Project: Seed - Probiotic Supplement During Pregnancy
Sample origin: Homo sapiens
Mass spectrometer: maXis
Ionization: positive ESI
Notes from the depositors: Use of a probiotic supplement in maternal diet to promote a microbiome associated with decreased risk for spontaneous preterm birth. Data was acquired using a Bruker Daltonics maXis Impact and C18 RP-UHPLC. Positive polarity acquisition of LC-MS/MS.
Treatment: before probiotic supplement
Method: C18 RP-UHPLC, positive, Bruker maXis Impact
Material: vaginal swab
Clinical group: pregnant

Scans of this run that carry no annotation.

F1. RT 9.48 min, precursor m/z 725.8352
mass/charge: 723.515; 725.833
Int.: 46; 999

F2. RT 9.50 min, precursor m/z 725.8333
mass/charge: 724.542; 724.823; 725.150; 725.500; 725.632; 725.836; 725.950; 726.170
Int.: 40; 55; 38; 999; 29; 930; 26; 564

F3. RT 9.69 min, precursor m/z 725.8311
mass/charge: 563.381; 685.453; 725.833
Int.: 11; 15; 999

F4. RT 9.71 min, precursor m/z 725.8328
mass/charge: 115.074; 135.114; 496.325; 723.524; 725.833
Int.: 11; 10; 13; 9; 999

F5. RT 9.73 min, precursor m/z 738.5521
mass/charge: 595.467; 738.552
Int.: 5; 999

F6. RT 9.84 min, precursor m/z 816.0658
mass/charge: 81.070; 184.077; 260.238; 261.222; 278.250; 279.236; 284.816; 296.258; 356.352; 441.385; 548.490; 598.554; 616.569; 634.582; 635.579; 636.581; 652.591; 653.595; 654.595; 813.556; 813.619; 814.053; 814.554; 816.066
Int.: 11; 9; 35; 31; 51; 15; 9; 18; 29; 9; 11; 16; 28; 211; 98; 36; 171; 50; 10; 16; 9; 10; 100; 999

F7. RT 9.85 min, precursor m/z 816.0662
mass/charge: 244.211; 260.239; 261.220; 278.246; 279.233; 296.258; 314.266; 356.352; 598.562; 634.577; 635.588; 636.584; 647.483; 652.588; 653.585; 813.525; 813.601; 814.558; 816.067
Int.: 8; 16; 9; 20; 15; 18; 9; 8; 8; 82; 33; 11; 9; 58; 21; 9; 9; 119; 999

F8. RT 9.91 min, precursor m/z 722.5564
mass/charge: 722.412; 722.557
Int.: 9; 999

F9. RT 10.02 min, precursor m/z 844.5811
mass/charge: 573.488; 677.477; 678.482; 844.585
Int.: 44; 40; 19; 999

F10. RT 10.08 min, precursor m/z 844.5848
mass/charge: 142.936; 164.917; 264.845; 511.285; 575.509; 842.647; 844.584
Int.: 64; 12; 27; 19; 13; 10; 999

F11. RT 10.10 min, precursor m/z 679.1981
mass/charge: 142.936; 144.935; 164.919; 184.071; 264.845; 365.136; 369.350; 511.284; 643.430; 676.498; 677.482
Int.: 999; 80; 59; 108; 199; 58; 41; 80; 32; 32; 40

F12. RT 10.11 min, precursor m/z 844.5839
mass/charge: 142.937; 264.844; 511.281; 844.583
Int.: 68; 16; 15; 999

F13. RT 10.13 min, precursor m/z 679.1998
mass/charge: 142.936; 164.918; 184.070; 264.842; 365.133; 369.350; 401.226; 511.281; 512.290; 643.435; 644.436; 645.448; 677.478; 677.525
Int.: 999; 51; 85; 148; 32; 56; 32; 86; 40; 216; 95; 58; 31; 34

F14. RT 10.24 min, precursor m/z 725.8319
mass/charge: 87.043; 108.083; 117.087; 142.936; 144.930; 166.124; 547.531; 723.575; 725.831
Int.: 64; 72; 104; 75; 107; 73; 42; 759; 999

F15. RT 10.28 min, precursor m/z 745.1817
mass/charge: 135.114; 164.917; 256.913; 264.268; 265.266; 313.854; 409.263; 534.523; 546.527; 564.535; 742.533; 743.576; 745.178
Int.: 42; 50; 40; 123; 35; 54; 33; 36; 68; 79; 54; 62; 999

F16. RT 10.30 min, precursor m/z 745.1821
mass/charge: 121.098; 164.920; 215.887; 224.231; 233.900; 236.232; 247.243; 252.267; 264.267; 265.272; 282.279; 283.280; 300.288; 313.855; 369.348; 534.523; 535.527; 546.525; 547.532; 548.534; 564.536; 565.536; 566.548; 600.506; 726.585; 727.600; 743.565; 745.180
Int.: 41; 43; 33; 30; 34; 74; 39; 199; 999; 283; 144; 34; 44; 43; 34; 58; 41; 315; 117; 63; 163; 47; 37; 33; 71; 48; 43; 964

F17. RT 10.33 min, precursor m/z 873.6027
mass/charge: 215.137; 745.169; 873.606
Int.: 13; 14; 999

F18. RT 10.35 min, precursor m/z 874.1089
mass/charge: 872.593; 874.107
Int.: 26; 999

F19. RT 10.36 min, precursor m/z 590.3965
mass/charge: 142.937; 333.206; 511.279; 587.408; 587.533; 590.401
Int.: 999; 53; 111; 47; 49; 810

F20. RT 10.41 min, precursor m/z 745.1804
mass/charge: 577.478; 742.607; 743.532; 745.178
Int.: 19; 16; 21; 999

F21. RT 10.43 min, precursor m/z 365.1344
mass/charge: 74.055; 365.135
Int.: 342; 999

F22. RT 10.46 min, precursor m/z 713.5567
mass/charge: 296.253; 402.234; 497.278; 711.539; 713.554
Int.: 32; 31; 146; 34; 999

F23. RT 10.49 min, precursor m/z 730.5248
mass/charge: 81.029; 87.044; 99.075; 108.083; 115.073; 117.088; 137.105; 157.102; 157.120; 175.129; 186.121; 195.145; 215.144; 233.173; 236.235; 237.232; 252.264; 253.278; 264.267; 265.271; 282.278; 313.200; 389.245; 429.283; 447.290; 505.327; 530.530; 532.545; 548.542; 549.544; 563.382; 564.388; 621.415; 679.458; 710.599; 727.524
Int.: 58; 80; 66; 111; 91; 204; 98; 90; 60; 146; 97; 96; 73; 146; 178; 45; 40; 52; 999; 277; 158; 44; 43; 41; 117; 67; 83; 65; 142; 45; 80; 51; 92; 51; 83; 44

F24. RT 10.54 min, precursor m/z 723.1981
mass/charge: 87.042; 99.079; 108.084; 115.073; 117.089; 117.956; 118.090; 157.117; 175.132; 233.172; 369.353; 411.364; 469.279; 470.277; 497.308; 685.442; 719.566; 721.554
Int.: 220; 326; 402; 429; 999; 170; 209; 144; 606; 236; 193; 145; 237; 147; 714; 174; 166; 186

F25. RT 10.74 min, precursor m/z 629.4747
mass/charge: 117.960; 317.171; 346.219; 355.067; 629.476
Int.: 125; 999; 146; 151; 572

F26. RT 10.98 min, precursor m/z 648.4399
mass/charge: 115.963; 307.182; 337.105; 645.520; 648.443
Int.: 49; 35; 38; 54; 999

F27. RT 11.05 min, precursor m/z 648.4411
mass/charge: 117.959; 337.104; 409.270; 645.525; 648.442
Int.: 13; 16; 16; 23; 999

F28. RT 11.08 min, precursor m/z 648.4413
mass/charge: 115.962; 117.959; 307.187; 337.099; 363.442; 389.257; 646.471; 646.512; 648.442
Int.: 26; 34; 17; 23; 16; 12; 12; 16; 999

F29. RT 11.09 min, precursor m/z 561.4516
mass/charge: 117.959; 209.114; 210.121; 237.110; 249.144; 250.147; 559.130; 561.448
Int.: 50; 290; 35; 164; 999; 117; 45; 301

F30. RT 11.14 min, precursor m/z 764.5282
mass/charge: 99.077; 438.286; 438.783; 485.288; 679.460; 737.503; 761.589; 764.528
Int.: 10; 9; 7; 7; 11; 7; 13; 999
